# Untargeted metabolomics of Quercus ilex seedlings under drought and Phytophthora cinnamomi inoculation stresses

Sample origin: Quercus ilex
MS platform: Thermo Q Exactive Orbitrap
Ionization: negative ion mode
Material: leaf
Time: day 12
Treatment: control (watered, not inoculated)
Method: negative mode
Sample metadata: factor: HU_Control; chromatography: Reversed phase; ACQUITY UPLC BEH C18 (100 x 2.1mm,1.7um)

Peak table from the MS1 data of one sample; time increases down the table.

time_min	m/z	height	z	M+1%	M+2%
0.49	286.865	1.3e6	-	-	-
0.49	354.862	1.2e6	-	-	-
0.49	338.878	9.2e5	-	-	-
0.49	286.874	8.5e5	-	-	-
0.49	422.851	8.0e5	-	-	-
0.49	119.035	7.9e5	-	-	-
0.49	354.852	7.7e5	-	-	-
0.50	145.062	8.2e6	-	-	-
0.50	104.035	7.2e6	-	-	-
0.50	132.030	4.0e6	-	-	-
0.50	180.931	3.5e6	-	-	-
0.50	78.959	2.9e6	-	-	-
0.50	154.062	2.5e6	-	-	-
0.50	269.088	1.1e6	-	-	-
0.50	101.024	7.6e6	-	-	-
0.50	216.918	2.6e6	-	-	-
0.50	311.109	2.4e6	-	-	-
0.50	325.125	1.6e6	-	-	-
0.51	305.064	8.0e6	-	-	-
0.51	94.925	7.6e6	-	-	-
0.51	216.928	6.0e6	-	-	-
0.51	108.902	5.4e6	-	-	-
0.51	170.902	4.8e6	-	-	-
0.51	156.925	4.3e6	-	-	-
0.51	396.991	3.7e6	-	-	-
0.51	116.928	3.6e6	-	-	-
0.51	232.902	3.4e6	-	-	-
0.51	110.899	3.3e6	-	-	-
0.51	307.061	2.5e6	-	-	-
0.51	334.991	1.9e6	-	-	-
0.51	247.059	1.8e6	-	-	-
0.51	172.899	1.6e6	-	-	-
0.51	180.921	1.5e6	-	-	-
0.51	350.965	1.5e6	-	-	-
0.51	419.049	1.4e6	-	-	-
0.51	336.887	1.3e6	-	-	-
0.51	261.038	6.6e6	-	-	-
0.51	217.019	5.4e6	-	-	-
0.51	217.021	3.7e6	-	-	-
0.51	128.035	3.4e6	-	-	-
0.51	257.055	3.2e6	-	-	-
0.51	132.946	2.6e6	-	-	-
0.51	102.056	1.8e6	-	-	-
0.51	491.161	1.7e6	-	-	-
0.51	339.897	1.5e6	-	-	-
0.51	80.975	1.5e6	-	-	-
0.51	325.900	1.5e6	-	-	-
0.51	244.023	1.5e6	-	-	-
0.51	215.473	1.4e6	-	-	-
0.51	214.596	1.4e6	-	-	-
0.51	266.088	1.4e6	-	-	-
0.51	326.108	1.3e6	-	-	-
0.51	481.049	1.3e6	-	-	-
0.51	331.080	1.3e6	-	-	-
0.51	543.049	1.1e6	-	-	-
0.51	82.972	8.7e5	-	-	-
0.51	213.510	8.7e5	-	-	-
0.51	216.572	8.5e5	-	-	-
0.51	220.082	8.5e5	-	-	-
0.52	239.077	8.2e6	-	-	-
0.52	78.959	8.1e6	-	-	-
0.52	338.078	6.2e6	-	-	-
0.52	337.054	6.1e6	-	-	-
0.52	218.067	6.1e6	-	-	-
0.52	382.103	5.5e6	-	-	-
0.52	271.049	5.4e6	-	-	-
0.52	317.054	5.0e6	-	-	-
0.52	397.115	4.9e6	-	-	-
0.52	253.056	3.8e6	-	-	-
0.52	259.022	3.7e6	-	-	-
0.52	243.027	3.6e6	-	-	-
0.52	435.044	2.9e6	-	-	-
0.52	187.037	2.7e6	-	-	-
0.52	176.056	2.7e6	-	-	-
0.52	283.049	2.6e6	-	-	-
0.52	259.013	2.4e6	-	-	-
0.52	497.044	2.4e6	-	-	-
0.52	541.137	2.4e6	-	-	-
0.52	471.135	2.4e6	-	-	-
0.52	559.044	2.4e6	-	-	-
0.52	279.048	2.3e6	-	-	-
0.52	451.017	2.1e6	-	-	-
0.52	216.539	2.1e6	-	-	-
0.52	451.122	2.0e6	-	-	-
0.52	262.986	1.9e6	-	-	-
0.52	341.894	1.7e6	-	-	-
0.52	303.921	1.4e6	-	-	-
0.52	575.018	1.3e6	-	-	-
0.52	243.017	9.8e5	-	-	-
0.52	206.066	7.7e5	-	-	-
0.52	213.017	8.4e6	-	-	-
0.52	263.017	6.2e6	-	-	-
0.52	331.088	5.5e6	-	-	-
0.52	417.125	5.3e6	-	-	-
0.52	381.083	5.3e6	-	-	-
0.52	347.075	4.8e6	-	-	-
0.52	176.936	4.5e6	-	-	-
0.52	539.138	3.4e6	-	-	-
0.52	308.098	2.9e6	-	-	-
0.52	507.156	2.6e6	-	-	-
0.52	273.038	2.6e6	-	-	-
0.52	515.142	2.3e6	-	-	-
0.52	280.103	2.3e6	-	-	-
0.52	375.114	2.3e6	-	-	-
0.52	190.072	2.2e6	-	-	-
0.52	601.138	2.2e6	-	-	-
0.52	260.980	2.2e6	-	-	-
0.52	235.046	2.2e6	-	-	-
0.52	170.997	2.1e6	-	-	-
0.52	185.022	2.0e6	-	-	-
0.52	155.012	2.0e6	-	-	-
0.52	257.811	1.9e6	-	-	-
0.52	455.122	1.8e6	-	-	-
0.52	251.041	1.8e6	-	-	-
0.52	359.119	1.6e6	-	-	-
0.52	373.098	1.4e6	-	-	-
0.52	325.114	1.3e6	-	-	-
0.52	513.123	1.3e6	-	-	-
0.53	131.035	8.8e6	-	-	-
0.53	98.956	7.5e6	-	-	-
0.53	319.080	6.9e6	-	-	-
0.53	409.077	6.6e6	-	-	-
0.53	85.029	6.0e6	-	-	-
0.53	395.100	5.5e6	-	-	-
0.53	226.057	5.3e6	-	-	-
0.53	297.082	4.9e6	-	-	-
0.53	335.038	4.6e6	-	-	-
0.53	196.976	4.2e6	-	-	-
0.53	94.981	4.2e6	-	-	-
0.53	335.029	4.2e6	-	-	-
0.53	593.193	4.0e6	-	-	-
0.53	158.046	3.0e6	-	-	-
0.53	138.970	2.9e6	-	-	-
0.53	579.177	2.7e6	-	-	-
0.53	151.061	2.5e6	-	-	-
0.53	433.119	2.4e6	-	-	-
0.53	189.040	2.1e6	-	-	-
0.53	179.019	1.6e6	-	-	-
0.53	393.082	1.6e6	-	-	-
0.53	281.051	1.5e6	-	-	-
0.53	73.029	1.4e6	-	-	-
0.53	95.014	1.2e6	-	-	-
0.53	389.085	1.2e6	-	-	-
0.53	269.034	7.8e5	-	-	-
0.53	227.032	7.4e6	-	-	-
0.53	287.044	6.6e6	-	-	-
0.53	369.103	6.4e6	1	21	-
0.53	505.177	6.1e6	-	-	-
0.53	149.009	4.7e6	-	-	-
0.53	334.083	4.3e6	-	-	-
0.53	475.167	4.0e6	-	-	-
0.53	451.087	3.4e6	-	-	-
0.53	385.098	2.3e6	-	-	-
0.53	563.182	2.3e6	-	-	-
0.53	411.080	2.2e6	-	-	-
0.53	360.024	2.1e6	-	-	-
0.53	399.114	1.8e6	-	-	-
0.53	409.065	1.8e6	-	-	-
0.53	413.129	1.7e6	-	-	-
0.53	189.779	1.6e6	-	-	-
0.53	272.980	1.4e6	-	-	-
0.53	133.014	1.3e6	-	-	-
0.53	270.982	1.3e6	-	-	-
0.53	189.812	1.1e6	-	-	-
0.53	79.957	1.1e6	-	-	-
0.54	254.052	8.6e6	1	25	-
0.54	152.986	7.9e6	-	-	-
0.54	454.120	6.2e6	-	-	-
0.54	503.161	4.9e6	-	-	-
0.54	95.782	4.8e6	-	-	-
0.54	192.317	3.7e6	-	-	-
0.54	189.806	3.5e6	-	-	-
0.54	336.093	3.2e6	-	-	-
0.54	229.030	2.8e6	-	-	-
0.54	151.007	2.7e6	-	-	-
0.54	545.172	5.5e6	-	-	-
0.54	481.096	4.7e6	-	-	-
0.54	207.015	3.9e6	-	-	-
0.54	189.815	2.4e6	-	-	-
0.54	353.072	2.3e6	-	-	-
0.54	303.039	2.1e6	-	-	-
0.54	166.018	2.0e6	-	-	-
0.54	356.127	1.5e6	-	-	-
0.54	109.029	1.4e6	-	-	-
0.54	127.040	1.4e6	-	-	-
0.54	379.602	1.2e6	-	-	-
0.54	201.053	1.0e6	-	-	-
0.54	386.686	9.9e5	-	-	-
0.54	239.023	9.5e5	-	-	-
0.55	337.077	8.8e6	-	-	-
0.55	397.098	8.8e6	1	16	-
0.55	489.182	6.8e6	1	18	-
0.55	163.025	6.8e6	-	-	-
0.55	405.084	5.9e6	1	22	-
0.55	295.067	5.2e6	-	-	-
0.55	75.009	3.9e6	-	-	-
0.55	183.006	2.6e6	-	-	-
0.55	303.012	2.4e6	-	-	-
0.55	144.030	2.0e6	-	-	-
0.55	192.345	1.7e6	-	-	-
